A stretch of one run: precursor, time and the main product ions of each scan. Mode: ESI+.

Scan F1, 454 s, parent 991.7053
524.3701 100.0
525.3775 31.5
104.1093 17.6
546.3492 12.7
537.4003 9.3
184.0737 8.3
526.3810 7.8
562.3126 6.7
547.3492 6.6
508.3345 6.3
506.3657 5.7
500.5170 5.3
353.2120 5.0
474.1892 5.0

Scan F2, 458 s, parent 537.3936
537.3906 100.0
184.0773 22.8
258.1133 21.0
457.4055 16.4
107.9674 15.0
484.2313 15.0
311.1687 14.7
207.2084 14.5
224.0716 14.5
331.2164 14.3
197.0807 13.8
300.9656 13.8
443.2156 13.8
271.1704 13.1

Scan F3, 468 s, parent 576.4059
184.0717 100.0
125.0014 41.3
139.1136 23.6
396.0985 22.5
456.3218 22.5
322.9513 22.1
79.0518 21.4
141.1089 20.7
104.1059 20.3
339.3512 20.3
361.0735 19.9
103.0307 19.6
293.2902 18.8
440.2824 18.8

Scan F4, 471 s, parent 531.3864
531.3862 100.0
143.0177 15.2
183.1290 10.0
195.0068 9.2
145.1016 8.9
271.9928 8.8
235.1191 8.3
116.0725 7.9
342.2469 7.7
195.1148 7.1
444.2627 7.1
457.3080 7.0
329.2153 6.8
176.1594 6.7

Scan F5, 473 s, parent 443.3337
443.3365 100.0
195.1206 13.3
123.0425 11.9
227.1324 11.9
86.1007 11.7
113.0008 11.7
242.9841 11.3
136.0804 11.2
165.0561 11.2
225.2668 11.2
441.2893 10.8
166.9385 10.4
292.1277 10.4
93.0684 10.2

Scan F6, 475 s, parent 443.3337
443.3313 100.0
111.0501 11.1
123.0841 10.4
281.2661 10.4
247.1503 10.1
109.0960 9.9
137.0627 9.9
143.0828 8.7
144.0856 8.4
196.0654 8.4
291.0307 8.4
441.2654 8.1
267.0907 8.0
271.2422 7.5

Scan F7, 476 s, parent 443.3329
443.3328 100.0
441.2962 14.7
121.1006 14.5
91.0540 11.9
127.1126 11.7
94.0718 11.1
111.0794 10.8
181.1247 10.5
169.1283 10.3
299.0989 9.8
185.0408 9.7
201.9116 9.2
357.1367 8.6
112.9983 8.4

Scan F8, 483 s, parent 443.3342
443.3385 100.0
140.9841 12.4
327.0479 10.0
400.2442 9.8
123.0491 8.7
441.3475 8.7
409.1940 8.5
425.1782 8.5
201.0121 8.4
315.2923 8.4
148.9364 8.0
301.0832 8.0
309.2715 8.0
363.2569 7.8

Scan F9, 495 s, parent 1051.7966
537.3929 100.0
538.3942 43.4
539.4050 18.2
725.5605 11.7
540.3819 8.8
457.1850 8.2
537.4647 8.1
981.5381 6.5
266.8735 6.0
343.2260 6.0
641.3231 5.7
453.2263 5.6
344.9886 5.4
291.7709 5.3

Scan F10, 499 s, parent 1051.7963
537.3928 100.0
538.4001 43.2
539.3939 11.5
725.5493 10.0
540.3353 7.0
538.4952 5.7
104.1089 5.2
433.0670 5.2
224.0297 4.9
471.7624 4.9
514.3426 4.9
345.9337 4.8
155.0082 4.5
398.8011 4.4

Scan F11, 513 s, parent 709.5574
353.2662 100.0
379.2826 61.8
380.2826 22.3
354.2711 19.8
185.0755 12.0
352.2567 11.6
351.2523 9.1
355.2737 8.2
349.2647 8.0
184.0735 7.2
347.2555 5.3
350.2168 5.3
349.2100 5.2
350.2659 4.5

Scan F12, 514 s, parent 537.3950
537.3943 100.0
509.2986 4.3
437.2649 4.1
282.2773 3.9
104.1055 3.4
124.9993 3.0
280.2551 2.9
535.4049 2.8
311.3090 2.7
436.7444 2.4
449.2342 2.4
98.9834 2.2
307.1492 2.2
369.2119 2.2

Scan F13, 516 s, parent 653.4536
349.2103 100.0
350.2152 25.7
323.1830 22.4
351.2160 17.2
415.1784 14.3
140.0661 13.6
267.1245 12.4
353.2658 11.1
104.1050 10.9
350.2675 10.6
135.0802 9.9
220.1315 9.5
140.1002 9.4
158.0749 8.9

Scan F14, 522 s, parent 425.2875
425.2897 100.0
113.0195 12.4
279.0801 10.7
147.1392 10.3
378.2791 10.3
209.0955 10.0
123.1151 9.7
137.0534 9.7
161.1337 9.7
136.1241 9.5
325.3429 9.5
180.9778 9.4
379.3198 9.2
349.3178 9.1

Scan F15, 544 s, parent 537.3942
537.3943 100.0
535.3259 4.5
352.0462 3.6
311.2947 3.5
104.1079 3.4
175.1818 3.4
369.2093 3.4
314.2126 3.3
256.2643 3.2
283.2559 3.1
206.1053 3.1
327.1263 3.1
479.3123 3.1
281.2960 2.9

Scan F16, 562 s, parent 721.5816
184.0731 100.0
666.4841 19.7
361.2725 12.1
185.0767 11.0
667.4834 10.7
384.2562 10.1
431.3601 9.1
253.1393 8.9
542.4933 7.9
162.9098 7.8
111.1192 7.7
230.0952 7.6
504.2490 7.6
353.2668 7.3

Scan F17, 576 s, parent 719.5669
184.0725 100.0
185.0790 10.9
280.3064 10.1
527.3530 9.3
447.2906 8.9
605.5343 8.8
181.0604 8.4
552.6886 8.4
117.0897 8.1
550.2379 8.1
201.0932 8.0
368.7701 8.0
482.3033 8.0
494.4938 8.0

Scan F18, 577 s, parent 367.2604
324.3248 100.0
183.1852 52.7
283.2363 28.1
109.1022 25.0
186.9087 24.3
325.3347 21.3
184.1740 20.6
77.0393 19.9
284.2945 19.6
229.9355 19.3
89.0620 18.9
97.0605 18.6
104.1028 18.6
93.0719 18.2

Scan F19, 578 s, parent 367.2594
324.3290 100.0
325.3265 67.8
184.0691 56.8
55.0831 37.7
183.1882 36.2
199.0468 32.7
174.0971 32.2
91.0163 31.7
97.1018 31.7
72.8970 31.2
105.0687 31.2
231.2218 31.2
164.1710 30.7
184.1824 30.7

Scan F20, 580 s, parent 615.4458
615.4412 100.0
87.0467 16.0
112.0874 15.1
321.2034 15.1
565.4172 14.1
114.1084 13.6
245.1078 12.6
275.1919 12.6
397.3697 12.6
282.2739 12.4
317.2150 12.4
251.1289 12.2
165.0482 11.9
333.1511 11.9

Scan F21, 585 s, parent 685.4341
685.4341 100.0
184.0736 26.2
683.4177 25.5
397.2197 19.5
195.0977 14.9
339.2079 14.9
415.2296 14.9
382.8233 14.7
579.3361 14.7
240.9888 14.0
432.2645 14.0
249.1165 13.8
606.1264 13.6
339.1823 13.3

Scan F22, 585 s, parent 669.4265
669.4262 100.0
87.0445 76.7
200.1213 32.7
229.1581 25.6
667.3621 25.4
653.4507 22.6
203.1266 22.1
417.2419 21.1
415.2303 20.3
117.0901 18.0
263.1221 17.5
625.4073 17.5
229.1340 17.3
303.9344 16.7

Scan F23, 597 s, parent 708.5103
184.0724 100.0
607.3888 36.4
663.4544 22.5
495.2645 15.1
551.3273 11.3
664.4537 7.5
552.3307 7.3
86.9492 6.3
87.0938 6.3
609.3842 5.8
365.3124 5.5
496.2506 5.4
666.4892 5.2
665.4679 4.8

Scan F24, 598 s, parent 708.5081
184.0748 100.0
663.4539 59.8
607.3906 32.7
551.3220 32.1
664.4528 27.5
608.3941 22.0
495.2638 20.6
185.0740 13.5
496.2605 12.7
552.3297 9.4
185.1136 7.1
706.5252 7.1
225.8837 6.9
551.3849 6.6

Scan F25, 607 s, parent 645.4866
645.4862 100.0
643.4162 17.4
205.1214 13.8
326.2202 10.9
460.3806 10.7
507.2789 10.7
560.3221 10.7
578.4984 10.7
343.2061 10.2
481.2640 10.2
558.4368 10.2
140.9032 10.1
111.1202 9.7
176.1324 9.7

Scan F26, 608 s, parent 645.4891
645.4941 100.0
322.3867 16.2
386.7617 16.2
641.9205 15.7
248.1104 14.7
312.0068 14.7
400.2073 14.2
136.0358 13.8
283.1592 13.8
343.1809 13.8
185.1490 13.5
341.1916 13.0
642.9030 13.0
240.1810 12.8

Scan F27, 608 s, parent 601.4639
601.4681 100.0
444.9827 17.3
166.0992 13.6
510.9531 13.4
237.1101 12.3
431.1906 12.3
100.0282 12.1
598.4576 12.1
133.0866 11.6
314.3427 11.6
176.1221 11.4
511.3531 11.2
599.4421 11.2
238.1397 10.8

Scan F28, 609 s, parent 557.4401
557.4392 100.0
172.1120 11.3
351.0478 10.4
511.4216 9.8
425.3459 9.4
311.2576 9.2
554.3704 9.2
117.0899 9.1
261.9279 9.1
341.0564 8.9
486.4387 8.9
555.3784 8.9
310.3138 8.8
389.1907 8.8

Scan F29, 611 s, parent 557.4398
557.4398 100.0
555.3425 10.5
328.0980 10.1
344.2170 9.4
140.0955 8.5
317.0982 8.5
479.7319 8.5
227.0331 8.1
554.3574 7.7
458.2094 7.4
144.1000 7.3
410.9445 7.3
508.3466 7.1
452.1405 7.0

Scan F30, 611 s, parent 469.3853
469.3869 100.0
310.6920 16.6
113.0027 14.6
198.0942 14.4
255.1550 14.0
298.2611 14.0
179.0735 13.6
375.3234 13.4
221.0468 12.8
191.0268 12.6
212.9940 12.6
239.1320 12.6
439.2905 12.6
297.1361 12.5

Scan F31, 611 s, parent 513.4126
513.4117 100.0
511.4092 10.9
143.0757 9.5
205.0935 8.3
121.1030 7.7
297.9350 7.7
133.0066 7.4
254.2794 7.4
426.7859 7.0
363.7854 6.8
147.0741 6.7
287.8283 6.4
511.2550 6.4
175.1503 6.3

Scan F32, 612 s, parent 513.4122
513.4115 100.0
371.1561 6.2
256.3085 6.2
256.2665 6.1
283.2599 5.3
385.0867 4.9
195.1451 4.7
197.0770 4.6
282.2470 4.4
124.0874 4.3
344.1504 4.3
124.0498 4.2
284.2630 4.1
381.8247 4.1

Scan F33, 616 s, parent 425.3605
425.3583 100.0
362.9994 12.6
181.0851 11.6
324.3343 11.4
139.0717 10.5
376.2295 10.5
140.0651 9.8
165.0867 9.7
215.1407 9.7
121.1053 9.5
285.8155 9.5
326.1678 9.5
422.3138 9.5
422.2526 9.2

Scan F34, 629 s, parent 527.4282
527.4280 100.0
284.8196 13.8
241.1530 13.4
386.3402 13.0
190.9034 12.4
341.1814 12.2
184.0701 11.6
301.1452 11.4
317.1409 11.4
191.9265 11.2
223.0969 11.2
518.3636 11.2
525.3035 11.0
146.9104 10.8

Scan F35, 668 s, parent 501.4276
501.4235 100.0
97.0684 75.4
154.0570 53.3
254.2446 53.3
328.2529 53.3
134.0564 52.4
212.2317 52.4
123.1173 50.8
221.0025 47.5
242.8505 47.5
270.9773 46.7
428.2780 46.7
80.9447 44.3
413.0063 44.3

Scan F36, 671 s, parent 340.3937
340.3925 100.0
269.2235 11.0
296.2946 10.8
254.1691 10.7
217.0754 9.5
170.9667 9.1
189.1690 8.7
51.9153 8.5
135.0020 7.9
170.1204 7.3
149.0579 7.1
296.1542 6.7
297.2224 6.7
297.2670 4.5

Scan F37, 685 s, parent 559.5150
559.5152 100.0
515.3127 90.3
557.4433 63.5
263.2034 61.2
557.4896 57.5
93.0318 52.3
173.1409 49.3
293.0215 49.3
505.3527 48.5
502.0557 47.8
181.9418 47.0
453.8286 47.0
125.0926 45.5
445.4909 44.8

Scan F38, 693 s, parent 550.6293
550.6319 100.0
164.0087 15.3
217.0820 14.8
481.2704 13.7
158.9668 12.5
197.0782 12.3
148.0892 12.2
123.1246 11.8
119.0539 11.5
170.9647 11.3
264.2643 11.1
356.9476 11.1
323.0746 10.8
494.8865 10.8

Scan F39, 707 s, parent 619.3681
619.3650 100.0
617.5635 24.9
146.1551 23.5
583.3651 19.4
242.2878 18.0
207.0346 17.8
559.5073 16.9
210.1237 16.1
493.5464 15.8
145.1044 15.0
316.2397 15.0
226.9521 14.8
264.2567 14.5
282.3216 14.5

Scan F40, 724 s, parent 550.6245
550.6275 100.0
201.1606 16.3
158.9682 15.7
379.2335 14.6
548.3967 14.2
286.9781 13.7
548.5317 13.7
333.2987 13.5
252.8668 12.4
350.1569 12.2
185.8878 12.0
193.0840 12.0
254.1011 12.0
386.1514 11.5

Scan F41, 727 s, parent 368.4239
368.4224 100.0
324.3230 40.7
325.3335 27.0
314.1345 10.0
185.1759 9.6
290.2270 9.2
133.0853 8.6
240.9084 8.6
254.1362 8.5
323.9088 7.8
299.1846 7.6
212.0662 7.4
320.3589 7.3
307.2043 7.0

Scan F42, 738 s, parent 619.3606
619.3600 100.0
371.2396 23.1
315.0176 22.8
79.0618 22.5
363.1549 21.5
481.2966 20.8
341.2113 20.5
617.3171 19.5
399.0919 19.2
217.0790 18.9
244.0301 18.2
282.3083 18.2
594.4048 18.2
617.4949 17.9

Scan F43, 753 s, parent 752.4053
709.3779 100.0
710.3870 47.6
711.3792 37.9
712.3826 20.1
255.1592 12.4
650.1849 12.2
137.1145 11.5
473.9302 11.5
97.0688 11.4
108.0815 11.4
197.0807 11.4
707.0729 11.4
148.0502 11.0
733.5175 11.0

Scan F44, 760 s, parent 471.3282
471.3318 100.0
469.3081 16.7
208.9521 15.8
469.2600 15.8
80.9490 14.3
184.8926 14.1
110.0200 13.8
218.9184 13.6
158.0951 13.2
250.9182 13.0
259.1271 12.7
266.7242 12.7
191.1370 12.1
134.9787 11.4

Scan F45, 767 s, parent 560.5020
560.5093 100.0
294.2381 19.4
189.1198 16.9
385.1852 16.9
261.1664 16.4
287.2491 16.4
193.9838 16.2
558.4960 16.2
469.3145 15.9
226.1179 15.2
296.9037 14.1
184.9847 13.6
323.1414 13.6
435.1722 13.6

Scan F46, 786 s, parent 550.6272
550.6260 100.0
124.0923 22.6
222.1986 22.6
208.9065 19.6
393.9388 17.6
489.9009 16.5
97.0648 15.6
416.1038 15.6
134.0255 15.4
505.5420 15.4
242.2816 14.8
323.1025 14.8
68.8791 14.5
169.1911 14.5

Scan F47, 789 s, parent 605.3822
537.3923 100.0
538.4006 31.1
539.3955 19.3
540.3987 14.6
603.4044 13.3
68.0974 11.9
537.4663 11.4
229.1556 10.1
473.0805 10.0
80.9471 9.8
438.1454 9.8
226.9472 9.6
371.1603 9.4
537.8130 9.4

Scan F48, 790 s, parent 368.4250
368.4237 100.0
324.3258 37.6
325.3266 7.6
183.1884 6.3
86.0951 4.5
127.1107 4.4
314.9960 4.3
213.1423 3.9
229.0116 3.9
184.1852 3.7
188.1532 3.7
313.1923 3.6
154.9888 3.4
323.3808 3.1

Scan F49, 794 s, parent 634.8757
226.9510 100.0
158.9637 34.4
216.9246 18.2
605.8385 13.9
124.0764 12.8
296.9030 12.5
335.0294 11.4
203.1339 11.2
294.9376 10.9
349.1952 10.9
308.9145 10.7
90.9773 10.3
353.0840 10.2
402.8327 10.2

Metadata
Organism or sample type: Mus musculus
Instrument: maXis
Preparation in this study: Frozen duodenum extracted with methanol-water (7:3); reverse-phase C18 LC-MS on a Bruker maXis impact HD, electrospray positive mode.
Material: duodenum tissue
Genotype: specific pathogen free
Method: C18 reverse phase, ESI positive, maXis impact HD
Extract: methanol-water (7:3)
Data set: GF vs. SPF Mouse Duodenum
Repository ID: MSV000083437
